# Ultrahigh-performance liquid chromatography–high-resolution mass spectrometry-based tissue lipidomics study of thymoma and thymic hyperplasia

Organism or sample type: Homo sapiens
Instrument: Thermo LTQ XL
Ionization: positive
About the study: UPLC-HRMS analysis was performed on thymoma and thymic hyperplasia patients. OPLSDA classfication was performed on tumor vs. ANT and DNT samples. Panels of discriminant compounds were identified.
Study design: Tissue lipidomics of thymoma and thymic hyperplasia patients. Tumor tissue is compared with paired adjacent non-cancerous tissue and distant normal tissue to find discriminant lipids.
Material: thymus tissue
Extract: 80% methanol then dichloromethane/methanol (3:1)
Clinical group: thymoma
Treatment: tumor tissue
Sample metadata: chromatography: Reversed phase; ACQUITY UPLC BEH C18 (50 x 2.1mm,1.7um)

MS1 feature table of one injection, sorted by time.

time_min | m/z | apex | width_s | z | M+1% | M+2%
17.06 | 577.481 | 1.3e4 | 9 | - | - | -
17.07 | 855.742 | 4.8e4 | 11 | 1 | 62 | -
17.07 | 876.719 | 3.4e4 | 11 | 1 | 74 | -
17.07 | 902.726 | 1.9e4 | 8 | - | - | -
17.07 | 103.317 | 1.7e4 | 13 | - | - | -
17.07 | 884.804 | 1.4e4 | 15 | 1 | 69 | -
17.07 | 876.661 | 1.4e4 | 13 | 3 | 109 | -
17.07 | 960.892 | 1.2e4 | 9 | - | - | -
17.07 | 876.610 | 1.1e4 | 5 | 3 | 162 | -
17.09 | 882.759 | 9.7e4 | 13 | 1 | 25 | 6
17.09 | 876.752 | 5.9e4 | 12 | - | - | -
17.09 | 902.863 | 5.8e4 | 8 | - | - | -
17.09 | 902.771 | 3.8e4 | 8 | - | - | -
17.09 | 902.885 | 2.4e4 | 13 | - | - | -
17.09 | 902.897 | 1.9e4 | 13 | 1 | 45 | -
17.10 | 981.867 | 2.1e4 | 12 | - | - | -
17.10 | 858.791 | 1.8e4 | 10 | 1 | 67 | -
17.10 | 933.855 | 1.6e4 | 14 | - | - | -
17.10 | 429.530 | 1.4e4 | 6 | - | - | -
17.10 | 946.842 | 1.3e4 | 14 | - | - | -
17.10 | 920.827 | 1.3e4 | 14 | - | - | -
17.10 | 1047.869 | 1.2e4 | 15 | - | - | -
17.13 | 428.337 | 2.2e4 | 10 | - | - | -
17.13 | 850.753 | 1.6e4 | 6 | - | - | -
17.13 | 872.719 | 1.2e4 | 11 | - | - | -
17.15 | 902.866 | 3.7e4 | 7 | 1 | 57 | -
17.15 | 384.336 | 3.3e4 | 17 | - | - | -
17.15 | 834.790 | 1.2e4 | 11 | 1 | 48 | -
17.16 | 860.807 | 1.2e4 | 12 | - | - | -
17.16 | 861.811 | 1.2e4 | 8 | - | - | -
17.18 | 980.864 | 2.7e4 | 16 | - | - | -
17.18 | 200.007 | 1.6e4 | 11 | - | - | -
17.19 | 864.802 | 1.1e5 | 10 | 1 | 54 | 17
17.19 | 916.831 | 4.7e4 | 8 | 1 | 61 | -
17.19 | 121.120 | 1.5e4 | 8 | - | - | -
17.21 | 838.786 | 6.3e4 | 13 | 1 | 41 | 16
17.21 | 198.138 | 2.6e4 | 19 | - | - | -
17.21 | 384.322 | 1.2e4 | 11 | - | - | -
17.22 | 384.369 | 1.4e4 | 23 | - | - | -
17.27 | 910.817 | 1.3e4 | 14 | - | - | -
17.30 | 103.429 | 3.2e4 | 8 | - | - | -
17.30 | 883.773 | 2.5e4 | 7 | 1 | 50 | -
17.30 | 103.541 | 1.2e4 | 6 | - | - | -
17.31 | 100.650 | 1.1e5 | 9 | - | - | -
17.31 | 909.787 | 5.5e4 | 11 | 1 | 58 | 16
17.31 | 925.761 | 3.5e4 | 11 | 1 | 57 | 22
17.31 | 100.762 | 2.8e4 | 5 | - | - | -
17.31 | 899.747 | 1.2e4 | 8 | 1 | 68 | -
17.33 | 956.863 | 5.1e4 | 16 | - | - | -
17.33 | 121.125 | 1.4e4 | 10 | - | - | -
17.33 | 429.392 | 1.2e4 | 24 | - | - | -
17.35 | 853.805 | 5.0e4 | 9 | 1 | 25 | -
17.38 | 957.866 | 2.9e4 | 14 | - | - | -
17.41 | 862.822 | 1.3e4 | 11 | 1 | 80 | -
17.41 | 200.008 | 1.2e4 | 14 | - | - | -
17.42 | 866.817 | 1.9e4 | 13 | 1 | 69 | 18
17.44 | 892.832 | 3.8e4 | 12 | 1 | 48 | -
17.44 | 384.338 | 3.8e4 | 6 | - | - | -
17.44 | 384.336 | 3.1e4 | 26 | - | - | -
17.44 | 429.393 | 1.2e4 | 11 | 1 | 30 | -
17.45 | 919.850 | 1.5e4 | 14 | - | - | -
17.55 | 198.138 | 1.6e4 | 3 | - | - | -
17.55 | 338.335 | 1.2e4 | 7 | - | - | -
17.55 | 429.372 | 1.2e4 | 11 | - | - | -
17.57 | 384.356 | 3.7e4 | 40 | - | - | -
17.57 | 429.415 | 1.6e4 | 31 | - | - | -
17.58 | 907.851 | 5.5e4 | 11 | - | - | -
17.58 | 958.879 | 3.9e4 | 12 | 1 | 70 | -
17.60 | 880.833 | 6.1e4 | 8 | 1 | 50 | 15
17.69 | 894.847 | 1.4e4 | 14 | - | - | -
17.73 | 920.863 | 2.4e4 | 13 | 1 | 58 | -
17.73 | 384.364 | 1.3e4 | 19 | - | - | -
17.73 | 946.878 | 1.2e4 | 18 | 1 | 73 | -
17.82 | 960.894 | 4.0e4 | 12 | - | - | -
17.84 | 934.879 | 4.1e4 | 12 | 1 | 65 | -
17.84 | 908.863 | 3.3e4 | 12 | 1 | 65 | -
17.87 | 961.897 | 2.3e4 | 14 | - | - | -
17.94 | 121.120 | 1.6e4 | 8 | - | - | -
